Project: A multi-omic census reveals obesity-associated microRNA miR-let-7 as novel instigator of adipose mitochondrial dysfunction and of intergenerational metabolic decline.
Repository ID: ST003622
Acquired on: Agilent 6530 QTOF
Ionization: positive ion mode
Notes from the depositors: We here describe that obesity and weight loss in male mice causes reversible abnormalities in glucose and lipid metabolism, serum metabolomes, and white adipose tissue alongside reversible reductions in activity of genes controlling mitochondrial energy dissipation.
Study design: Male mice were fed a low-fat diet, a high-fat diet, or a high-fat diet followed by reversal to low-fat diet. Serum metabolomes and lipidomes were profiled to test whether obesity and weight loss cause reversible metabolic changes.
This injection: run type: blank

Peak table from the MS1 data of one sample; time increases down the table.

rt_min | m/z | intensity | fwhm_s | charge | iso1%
0.98 | 112.955 | 7.6e2 | 2 | - | -
0.99 | 325.159 | 1.6e3 | 3 | - | -
0.99 | 113.965 | 9.0e2 | 4 | - | -
0.99 | 94.504 | 2.5e3 | 3 | - | -
0.99 | 178.069 | 2.3e3 | 3 | - | -
0.99 | 323.145 | 9.9e2 | 2 | - | -
0.99 | 163.075 | 9.5e2 | 2 | - | -
0.99 | 96.961 | 7.9e2 | 6 | - | -
0.99 | 159.965 | 7.4e2 | 3 | - | -
0.99 | 188.002 | 7.4e2 | 3 | - | -
1.00 | 163.018 | 2.6e3 | 3 | - | -
1.00 | 244.952 | 2.2e3 | 2 | - | -
1.00 | 206.120 | 1.6e3 | 2 | - | -
1.00 | 139.085 | 1.6e3 | 2 | - | -
1.00 | 192.976 | 9.4e2 | 2 | - | -
1.00 | 716.125 | 8.5e2 | 11 | - | -
1.00 | 112.029 | 8.2e2 | 2 | - | -
1.00 | 177.007 | 2.0e3 | 3 | - | -
1.00 | 201.020 | 1.7e3 | 2 | - | -
1.00 | 86.518 | 1.4e3 | 2 | - | -
1.01 | 193.118 | 1.5e3 | 3 | - | -
1.01 | 139.970 | 1.4e3 | 2 | - | -
1.01 | 205.119 | 8.5e2 | 3 | - | -
1.01 | 235.130 | 8.4e2 | 3 | - | -
1.01 | 260.089 | 7.9e2 | 2 | - | -
1.02 | 209.020 | 3.1e3 | 4 | - | -
1.02 | 159.112 | 1.5e3 | 4 | - | -
1.02 | 270.016 | 1.1e3 | 2 | - | -
1.02 | 199.028 | 8.9e2 | 7 | - | -
1.02 | 133.575 | 8.2e2 | 3 | - | -
1.03 | 134.044 | 1.3e3 | 4 | - | -
1.03 | 129.078 | 1.3e3 | 2 | - | -
1.03 | 363.115 | 1.3e3 | 3 | - | -
1.03 | 224.986 | 1.2e3 | 4 | - | -
1.03 | 287.120 | 1.1e3 | 2 | - | -
1.03 | 88.509 | 8.7e2 | 5 | - | -
1.03 | 247.127 | 1.8e3 | 1 | - | -
1.03 | 240.958 | 1.5e3 | 3 | - | -
1.03 | 230.127 | 1.3e3 | 3 | - | -
1.03 | 90.010 | 1.0e3 | 4 | - | -
1.03 | 428.221 | 9.2e2 | 2 | - | -
1.03 | 232.138 | 8.6e2 | 5 | - | -
1.04 | 91.505 | 1.5e3 | 2 | - | -
1.04 | 197.996 | 8.2e2 | 4 | - | -
1.04 | 229.116 | 7.9e2 | 4 | - | -
1.04 | 231.134 | 1.9e3 | 3 | - | -
1.04 | 184.983 | 1.3e3 | 4 | - | -
1.04 | 201.014 | 9.0e2 | 2 | - | -
1.05 | 149.985 | 1.1e3 | 5 | - | -
1.05 | 110.009 | 1.8e3 | 7 | - | -
1.05 | 130.082 | 9.4e2 | 9 | - | -
1.05 | 102.127 | 8.1e2 | 16 | - | -
1.06 | 139.965 | 1.9e3 | 12 | - | -
1.06 | 195.993 | 1.7e3 | 17 | - | -
1.06 | 140.963 | 1.2e3 | 12 | - | -
1.06 | 293.172 | 1.7e3 | 5 | - | -
1.06 | 123.054 | 9.0e2 | 6 | - | -
1.06 | 143.132 | 8.1e2 | 9 | - | -
1.07 | 293.170 | 1.8e3 | 3 | - | -
1.07 | 134.115 | 1.2e3 | 4 | - | -
1.07 | 199.027 | 8.3e2 | 2 | - | -
1.07 | 147.112 | 8.0e2 | 4 | - | -
1.08 | 186.971 | 8.4e2 | 3 | - | -
1.08 | 60.986 | 7.5e2 | 7 | - | -
1.08 | 136.932 | 8.7e2 | 5 | - | -
1.08 | 145.040 | 7.8e2 | 1 | - | -
1.09 | 223.987 | 1.5e3 | 5 | - | -
1.09 | 89.007 | 9.9e2 | 5 | - | -
1.09 | 143.993 | 9.4e2 | 4 | - | -
1.10 | 142.046 | 1.9e3 | 3 | - | -
1.10 | 102.051 | 1.7e3 | 2 | - | -
1.10 | 199.989 | 1.0e3 | 6 | - | -
1.10 | 130.966 | 1.3e3 | 9 | - | -
1.10 | 197.999 | 1.0e3 | 9 | - | -
1.10 | 156.974 | 7.5e2 | 4 | - | -
1.11 | 257.967 | 1.0e3 | 5 | - | -
1.11 | 171.992 | 8.5e2 | 6 | - | -
1.11 | 109.077 | 7.8e2 | 11 | - | -
1.11 | 144.039 | 1.2e3 | 5 | - | -
1.11 | 177.960 | 1.1e3 | 2 | - | -
1.12 | 203.139 | 3.2e3 | 3 | - | -
1.12 | 247.165 | 1.9e3 | 3 | - | -
1.12 | 136.059 | 1.4e3 | 7 | - | -
1.13 | 159.003 | 2.4e3 | 16 | - | -
1.13 | 154.967 | 1.8e3 | 10 | - | -
1.13 | 223.990 | 1.7e3 | 7 | - | -
1.13 | 294.016 | 1.1e3 | 3 | - | -
1.13 | 88.982 | 7.7e2 | 6 | - | -
1.13 | 180.125 | 8.6e2 | 2 | - | -
1.13 | 138.966 | 7.6e2 | 10 | - | -
1.14 | 183.988 | 1.5e3 | 30 | - | -
1.14 | 236.939 | 8.3e2 | 4 | - | -
1.14 | 116.976 | 2.9e3 | 104 | - | -
1.14 | 184.985 | 1.5e3 | 11 | - | -
1.14 | 172.964 | 1.1e3 | 4 | - | -
1.14 | 143.961 | 1.1e3 | 8 | - | -
1.15 | 207.986 | 2.2e3 | 12 | - | -
1.15 | 199.028 | 1.1e3 | 5 | - | -
1.16 | 178.071 | 3.1e3 | 3 | - | -
1.16 | 178.124 | 1.9e3 | 4 | - | -
1.16 | 216.123 | 1.7e3 | 2 | - | -
1.16 | 223.988 | 1.6e3 | 8 | - | -
1.16 | 159.967 | 1.4e3 | 17 | - | -
1.16 | 160.129 | 1.0e3 | 2 | - | -
1.16 | 257.967 | 1.4e3 | 2 | - | -
1.16 | 149.986 | 1.2e3 | 8 | - | -
1.17 | 200.053 | 9.2e2 | 2 | - | -
1.17 | 261.112 | 9.1e2 | 3 | - | -
1.17 | 177.957 | 8.2e2 | 5 | - | -
1.18 | 236.942 | 8.9e2 | 12 | - | -
1.18 | 82.023 | 8.6e2 | 8 | - | -
1.18 | 187.047 | 2.1e3 | 4 | - | -
1.19 | 124.086 | 1.0e3 | 17 | - | -
1.19 | 174.109 | 7.9e2 | 2 | - | -
1.19 | 173.077 | 1.2e3 | 4 | - | -
1.19 | 198.000 | 9.0e2 | 5 | - | -
1.20 | 144.034 | 1.6e3 | 12 | - | -
1.20 | 257.969 | 9.3e2 | 2 | - | -
1.20 | 119.088 | 7.6e2 | 11 | - | -
1.20 | 304.148 | 2.9e3 | 4 | - | -
1.20 | 263.077 | 2.7e3 | 25 | 1 | 12
1.21 | 172.075 | 2.7e3 | 5 | - | -
1.21 | 98.025 | 7.9e2 | 6 | - | -
1.22 | 130.044 | 2.3e3 | 7 | - | -
1.22 | 120.065 | 1.6e3 | 4 | - | -
1.22 | 86.519 | 9.9e2 | 5 | - | -
1.22 | 130.093 | 9.8e2 | 2 | - | -
1.22 | 89.007 | 8.6e2 | 3 | - | -
1.22 | 219.592 | 8.3e2 | 4 | - | -
1.22 | 153.055 | 2.4e3 | 4 | - | -
1.23 | 115.018 | 3.3e3 | 5 | - | -
1.23 | 206.103 | 3.0e3 | 4 | - | -
1.23 | 172.036 | 2.1e3 | 5 | - | -
1.23 | 106.012 | 1.5e3 | 5 | - | -
1.23 | 145.038 | 1.1e3 | 8 | - | -
1.24 | 291.115 | 3.3e3 | 3 | - | -
1.24 | 254.029 | 1.5e3 | 4 | - | -
1.24 | 202.056 | 9.2e2 | 3 | - | -
1.24 | 158.103 | 9.0e2 | 2 | - | -
1.24 | 217.078 | 2.5e3 | 4 | - | -
1.24 | 321.074 | 2.5e3 | 3 | - | -
1.24 | 204.046 | 2.3e3 | 5 | - | -
1.24 | 161.042 | 2.3e3 | 4 | - | -
1.24 | 135.531 | 1.8e3 | 5 | - | -
1.24 | 351.106 | 1.5e3 | 3 | - | -
1.24 | 188.002 | 1.0e3 | 2 | - | -
1.24 | 193.161 | 9.1e2 | 2 | - | -
1.24 | 944.993 | 8.6e2 | 33 | - | -
1.24 | 114.017 | 8.4e2 | 2 | - | -
1.25 | 113.963 | 3.2e3 | 6 | - | -
1.25 | 232.999 | 1.7e3 | 2 | - | -
1.25 | 99.041 | 1.1e3 | 5 | - | -
1.25 | 229.020 | 9.0e2 | 2 | - | -
1.25 | 176.050 | 8.9e2 | 3 | - | -
1.25 | 123.055 | 8.4e2 | 7 | - | -
1.25 | 140.069 | 1.1e3 | 9 | - | -
1.25 | 127.545 | 7.6e2 | 3 | - | -
1.26 | 180.990 | 1.3e3 | 33 | - | -
1.26 | 199.027 | 1.1e3 | 8 | - | -
1.26 | 143.958 | 1.1e3 | 5 | - | -
1.26 | 186.977 | 9.7e2 | 4 | - | -
1.27 | 184.987 | 1.3e3 | 7 | - | -
1.27 | 72.986 | 8.1e2 | 9 | - | -
1.27 | 139.050 | 2.3e3 | 3 | - | -
1.27 | 110.010 | 1.8e3 | 11 | - | -
1.27 | 181.986 | 1.3e3 | 12 | - | -
1.27 | 145.037 | 1.2e3 | 4 | - | -
1.27 | 234.954 | 1.0e3 | 5 | - | -
1.28 | 144.038 | 1.4e3 | 3 | - | -
1.29 | 154.968 | 2.0e3 | 14 | - | -
1.29 | 143.993 | 8.8e2 | 9 | - | -
1.29 | 138.967 | 8.3e2 | 11 | - | -
1.30 | 149.987 | 1.2e3 | 15 | - | -
1.30 | 96.961 | 1.2e3 | 21 | - | -
1.30 | 199.988 | 9.6e2 | 4 | - | -
1.30 | 214.140 | 1.4e3 | 3 | - | -
1.30 | 101.079 | 1.1e3 | 21 | - | -
1.31 | 140.965 | 1.3e3 | 4 | - | -
1.31 | 224.127 | 7.6e2 | 4 | - | -
1.31 | 186.977 | 7.5e2 | 4 | - | -
1.32 | 195.995 | 1.6e3 | 11 | - | -
1.32 | 194.121 | 9.8e2 | 3 | - | -
1.33 | 249.145 | 3.6e3 | 2 | - | -
1.33 | 208.117 | 3.1e3 | 2 | - | -
1.33 | 254.159 | 1.5e3 | 2 | - | -
1.33 | 257.109 | 1.4e3 | 2 | - | -
1.33 | 293.171 | 1.3e3 | 1 | - | -
1.33 | 393.121 | 1.3e3 | 1 | - | -
1.33 | 171.993 | 7.5e2 | 4 | - | -
1.34 | 157.009 | 2.8e3 | 1 | - | -
1.34 | 229.975 | 2.6e3 | 2 | - | -
1.34 | 135.021 | 2.4e3 | 2 | - | -
1.34 | 345.988 | 2.0e3 | 1 | - | -
1.34 | 152.060 | 1.4e3 | 2 | - | -
1.34 | 172.974 | 1.4e3 | 2 | - | -
1.34 | 126.054 | 1.3e3 | 2 | - | -
1.34 | 89.023 | 1.3e3 | 1 | - | -
1.34 | 218.979 | 9.5e2 | 3 | - | -
1.34 | 269.011 | 2.8e3 | 2 | - | -
1.35 | 120.020 | 1.5e3 | 4 | - | -
1.35 | 176.091 | 1.3e3 | 3 | - | -
1.35 | 173.079 | 8.8e2 | 3 | - | -
1.35 | 112.023 | 8.4e2 | 2 | - | -
1.35 | 142.050 | 2.7e3 | 3 | - | -
1.35 | 205.120 | 8.0e2 | 2 | - | -
1.36 | 265.139 | 2.3e3 | 2 | - | -
1.36 | 164.088 | 9.5e2 | 8 | - | -
1.36 | 174.034 | 1.5e3 | 2 | - | -
1.36 | 88.509 | 1.2e3 | 5 | - | -
1.36 | 161.001 | 8.2e2 | 2 | - | -
1.37 | 202.029 | 1.6e3 | 2 | - | -
1.37 | 174.037 | 1.5e3 | 2 | - | -
1.37 | 210.985 | 8.5e2 | 3 | - | -
1.37 | 72.937 | 1.1e3 | 13 | - | -
1.38 | 262.001 | 3.5e3 | 3 | - | -
1.38 | 149.528 | 9.9e2 | 2 | - | -
1.38 | 282.021 | 9.1e2 | 3 | - | -
1.38 | 151.093 | 8.0e2 | 6 | - | -
1.38 | 200.032 | 3.1e3 | 3 | - | -
1.38 | 135.077 | 2.5e3 | 2 | - | -
1.38 | 232.041 | 2.0e3 | 2 | - | -
1.38 | 136.054 | 1.6e3 | 1 | - | -
1.38 | 246.029 | 1.5e3 | 3 | - | -
1.38 | 87.068 | 1.4e3 | 3 | - | -
1.38 | 129.011 | 1.3e3 | 2 | - | -
1.38 | 245.068 | 1.2e3 | 2 | - | -
1.38 | 113.042 | 9.6e2 | 1 | - | -
1.38 | 260.995 | 8.5e2 | 3 | - | -
1.39 | 74.061 | 3.2e3 | 2 | - | -
1.39 | 179.055 | 9.3e2 | 2 | - | -
1.39 | 86.060 | 7.9e2 | 2 | - | -
1.39 | 138.965 | 7.7e2 | 3 | - | -
1.40 | 140.960 | 1.0e3 | 10 | - | -
1.40 | 419.317 | 8.8e2 | 3 | - | -
1.40 | 203.104 | 7.5e2 | 2 | - | -
1.40 | 140.068 | 2.0e3 | 10 | - | -
1.40 | 694.146 | 8.0e2 | 8 | - | -
1.41 | 231.069 | 1.6e3 | 2 | - | -
1.41 | 195.122 | 7.4e2 | 2 | - | -
1.41 | 132.065 | 3.2e3 | 3 | - | -
1.41 | 193.118 | 2.3e3 | 2 | - | -
1.41 | 88.982 | 9.1e2 | 6 | - | -
1.42 | 132.098 | 9.9e2 | 5 | - | -
1.42 | 82.024 | 8.7e2 | 2 | - | -
1.42 | 186.966 | 7.9e2 | 6 | - | -
1.42 | 236.938 | 9.7e2 | 4 | - | -
1.42 | 130.084 | 7.9e2 | 2 | - | -
1.43 | 180.988 | 1.4e3 | 2 | - | -
1.43 | 171.079 | 1.3e3 | 3 | - | -
1.43 | 159.967 | 1.2e3 | 7 | - | -
1.43 | 199.027 | 8.9e2 | 5 | - | -
1.43 | 234.993 | 8.7e2 | 3 | - | -
1.43 | 96.045 | 1.9e3 | 2 | - | -
1.44 | 167.012 | 2.8e3 | 153 | - | -
1.44 | 124.092 | 1.9e3 | 2 | - | -
1.44 | 107.087 | 1.8e3 | 5 | - | -
1.44 | 139.967 | 1.7e3 | 5 | - | -
1.44 | 142.055 | 1.4e3 | 7 | - | -
1.44 | 247.946 | 7.9e2 | 4 | - | -
1.45 | 166.086 | 3.5e3 | 2 | - | -
1.45 | 202.180 | 2.5e3 | 3 | - | -
1.46 | 128.069 | 1.5e3 | 22 | - | -
1.46 | 123.072 | 9.8e2 | 3 | - | -
1.46 | 172.959 | 9.0e2 | 7 | - | -
1.46 | 156.970 | 8.7e2 | 11 | - | -
1.46 | 60.049 | 9.4e2 | 29 | - | -
1.46 | 183.093 | 8.6e2 | 4 | - | -
1.46 | 89.006 | 8.2e2 | 17 | - | -
1.47 | 139.050 | 2.0e3 | 3 | - | -
1.47 | 68.994 | 1.8e3 | 44 | - | -
1.47 | 194.119 | 1.5e3 | 9 | - | -
1.47 | 140.961 | 1.1e3 | 4 | - | -
1.47 | 159.969 | 1.3e3 | 5 | - | -
1.47 | 193.929 | 1.3e3 | 13 | - | -
1.47 | 142.089 | 8.1e2 | 4 | - | -
1.48 | 224.140 | 1.2e3 | 2 | - | -
1.48 | 171.067 | 7.8e2 | 3 | - | -
1.49 | 215.043 | 2.6e3 | 3 | - | -
1.49 | 145.035 | 1.2e3 | 5 | - | -
1.50 | 234.949 | 1.1e3 | 4 | - | -
1.50 | 214.068 | 8.2e2 | 3 | - | -
1.50 | 200.067 | 8.0e2 | 2 | - | -
1.50 | 263.121 | 3.2e3 | 3 | - | -
1.50 | 269.110 | 8.8e2 | 2 | - | -
1.50 | 146.069 | 7.5e2 | 6 | - | -
1.51 | 184.985 | 1.6e3 | 19 | - | -
1.51 | 143.960 | 8.7e2 | 6 | - | -
1.52 | 195.994 | 1.7e3 | 12 | - | -
1.52 | 132.003 | 1.0e3 | 10 | - | -
1.52 | 173.079 | 9.2e2 | 11 | - | -
1.52 | 143.130 | 8.6e2 | 6 | - | -
1.52 | 144.036 | 1.6e3 | 5 | - | -
1.53 | 162.112 | 1.5e3 | 4 | - | -
1.53 | 287.888 | 8.9e2 | 4 | - | -
1.53 | 60.986 | 7.7e2 | 24 | - | -
1.54 | 156.060 | 3.3e3 | 5 | - | -
1.54 | 96.961 | 1.0e3 | 4 | - | -
1.54 | 149.988 | 9.9e2 | 5 | - | -
1.54 | 164.089 | 7.8e2 | 2 | - | -
1.54 | 178.122 | 1.8e3 | 20 | - | -
1.54 | 89.009 | 1.0e3 | 6 | - | -
1.57 | 140.963 | 1.4e3 | 12 | - | -
1.57 | 145.037 | 1.4e3 | 12 | - | -
1.57 | 82.024 | 8.3e2 | 7 | - | -
1.57 | 159.003 | 2.4e3 | 9 | - | -
1.57 | 207.985 | 2.0e3 | 15 | - | -
1.57 | 209.154 | 7.9e2 | 4 | - | -
1.58 | 132.066 | 2.5e3 | 3 | - | -
1.58 | 154.047 | 2.1e3 | 3 | - | -
1.58 | 130.966 | 1.4e3 | 23 | - | -
1.58 | 116.071 | 8.6e2 | 9 | - | -
1.58 | 158.103 | 7.7e2 | 3 | - | -
1.58 | 137.964 | 7.5e2 | 3 | - | -
1.58 | 220.118 | 1.3e3 | 3 | - | -
1.58 | 142.055 | 1.2e3 | 5 | - | -
1.58 | 116.104 | 1.0e3 | 3 | - | -
1.58 | 234.951 | 9.9e2 | 6 | - | -
1.58 | 224.127 | 9.7e2 | 14 | - | -
1.58 | 247.942 | 9.6e2 | 12 | - | -
1.58 | 146.072 | 9.3e2 | 4 | - | -
1.59 | 204.122 | 1.8e3 | 3 | - | -
1.59 | 234.949 | 8.7e2 | 3 | - | -
1.59 | 151.035 | 1.7e3 | 61 | - | -
1.59 | 149.985 | 1.5e3 | 3 | - | -
1.61 | 257.967 | 1.5e3 | 17 | - | -
1.61 | 181.987 | 1.5e3 | 46 | - | -
1.61 | 143.994 | 9.8e2 | 9 | - | -
1.61 | 109.944 | 9.2e2 | 11 | - | -
1.61 | 184.982 | 1.5e3 | 2 | - | -
1.61 | 130.968 | 1.2e3 | 2 | - | -
1.62 | 419.313 | 1.1e3 | 27 | - | -
1.63 | 223.991 | 2.2e3 | 21 | - | -
1.63 | 195.993 | 1.7e3 | 8 | - | -
1.63 | 144.034 | 1.6e3 | 4 | - | -
1.63 | 314.133 | 1.2e3 | 3 | - | -
1.63 | 236.940 | 9.6e2 | 17 | - | -
1.63 | 173.079 | 9.2e2 | 7 | - | -
1.63 | 82.024 | 8.1e2 | 12 | - | -
1.63 | 145.039 | 7.9e2 | 3 | - | -
1.63 | 247.945 | 7.6e2 | 4 | - | -
1.64 | 214.077 | 1.3e3 | 3 | - | -
1.64 | 156.971 | 1.0e3 | 4 | - | -
1.64 | 143.132 | 7.8e2 | 4 | - | -
1.64 | 144.039 | 1.5e3 | 2 | - | -
1.65 | 100.155 | 8.5e2 | 9 | - | -
1.65 | 233.112 | 7.7e2 | 6 | - | -
1.66 | 193.927 | 9.6e2 | 1 | - | -
1.66 | 156.060 | 1.4e3 | 8 | - | -
1.66 | 234.952 | 9.0e2 | 2 | - | -
1.66 | 172.956 | 8.6e2 | 5 | - | -
1.66 | 183.093 | 7.9e2 | 5 | - | -
1.67 | 180.990 | 1.6e3 | 22 | - | -
1.67 | 142.056 | 1.2e3 | 3 | - | -
1.67 | 200.993 | 8.3e2 | 5 | - | -
1.67 | 182.082 | 1.4e3 | 3 | - | -
1.68 | 144.038 | 1.5e3 | 12 | - | -
1.68 | 193.931 | 9.8e2 | 4 | - | -
1.68 | 182.078 | 9.2e2 | 4 | - | -
1.68 | 144.981 | 9.0e2 | 9 | - | -
1.68 | 199.990 | 9.0e2 | 5 | - | -
1.69 | 308.033 | 1.4e3 | 3 | - | -
1.69 | 184.987 | 1.4e3 | 5 | - | -
1.70 | 172.957 | 8.5e2 | 2 | - | -
1.71 | 247.942 | 1.0e3 | 7 | - | -
1.71 | 137.965 | 8.2e2 | 2 | - | -
1.72 | 130.966 | 9.9e2 | 15 | - | -
1.73 | 184.984 | 1.8e3 | 11 | - | -
1.73 | 151.090 | 7.5e2 | 7 | - | -
1.73 | 183.990 | 1.2e3 | 4 | - | -
1.74 | 149.989 | 1.3e3 | 2 | - | -
1.74 | 172.954 | 8.2e2 | 2 | - | -
1.74 | 205.046 | 8.4e2 | 4 | - | -
1.75 | 194.118 | 3.2e3 | 4 | - | -
1.75 | 136.059 | 1.2e3 | 2 | - | -
1.75 | 171.063 | 1.8e3 | 5 | - | -
1.75 | 287.890 | 8.2e2 | 7 | - | -
1.76 | 109.947 | 7.6e2 | 2 | - | -
1.77 | 159.005 | 2.7e3 | 14 | - | -
1.77 | 207.984 | 1.7e3 | 4 | 1 | 25
1.77 | 188.091 | 1.8e3 | 3 | - | -
1.77 | 945.003 | 7.6e2 | 5 | - | -
1.78 | 88.510 | 9.8e2 | 2 | - | -
1.78 | 143.994 | 9.2e2 | 17 | - | -
1.78 | 195.994 | 1.5e3 | 12 | - | -
1.78 | 123.056 | 9.9e2 | 7 | - | -
1.79 | 198.001 | 1.2e3 | 14 | - | -
1.79 | 159.970 | 1.1e3 | 3 | - | -
1.79 | 138.965 | 1.0e3 | 35 | - | -
1.79 | 132.101 | 1.9e3 | 3 | - | -
1.79 | 213.980 | 1.4e3 | 2 | - | -
1.79 | 193.928 | 1.1e3 | 6 | - | -
1.79 | 172.956 | 8.7e2 | 2 | - | -
1.80 | 142.053 | 1.3e3 | 4 | - | -
1.80 | 156.050 | 1.1e3 | 3 | - | -
1.80 | 213.983 | 8.9e2 | 3 | - | -
1.80 | 179.056 | 8.6e2 | 3 | - | -
1.80 | 156.976 | 8.1e2 | 3 | - | -
1.80 | 186.970 | 7.8e2 | 3 | - | -
1.80 | 111.014 | 7.7e2 | 3 | - | -
1.81 | 199.065 | 2.1e3 | 3 | - | -
